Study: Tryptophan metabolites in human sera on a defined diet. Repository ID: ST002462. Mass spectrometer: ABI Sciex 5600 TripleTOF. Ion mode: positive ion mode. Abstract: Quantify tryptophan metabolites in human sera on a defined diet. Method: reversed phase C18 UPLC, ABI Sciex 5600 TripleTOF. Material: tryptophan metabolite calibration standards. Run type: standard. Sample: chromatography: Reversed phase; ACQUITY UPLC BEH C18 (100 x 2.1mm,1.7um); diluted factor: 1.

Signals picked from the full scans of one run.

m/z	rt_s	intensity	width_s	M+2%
323.225	759	1.2e2	18	-
214.114	759	1.2e2	21	-
100.085	759	1.1e2	48	-
119.968	759	1.1e2	16	-
174.102	759	1.1e2	32	-
293.246	759	1.0e2	18	-
223.092	759	9.9e1	16	-
138.142	759	9.4e1	39	-
239.265	759	8.2e1	28	-
127.124	759	7.5e1	25	-
226.977	759	6.6e1	30	-
209.178	761	1.6e2	18	-
80.947	761	4.9e1	30	-
230.131	761	4.7e1	18	-
253.173	764	1.7e2	34	-
268.221	764	1.4e2	23	-
223.195	766	1.3e2	23	-
113.972	766	1.2e2	12	-
177.073	766	7.8e1	18	-
227.154	768	1.2e2	48	-
221.107	768	1.1e2	23	-
141.974	768	1.0e2	21	-
277.216	768	1.0e2	16	-
114.984	768	8.3e1	21	-
236.965	768	7.5e1	16	-
183.099	771	2.2e2	12	-
323.188	771	1.9e2	32	-
237.139	771	1.5e2	14	-
267.191	771	1.0e2	9	-
125.119	771	7.8e1	16	-
150.040	771	6.9e1	11	-
167.053	771	6.8e1	28	-
257.277	771	6.0e1	12	-
213.169	773	1.4e2	18	-
143.121	773	7.1e1	9	-
271.149	775	7.8e1	18	-
81.058	775	6.2e1	25	-
137.977	775	5.2e1	23	-
129.105	775	4.8e1	18	-
140.977	775	4.1e1	18	-
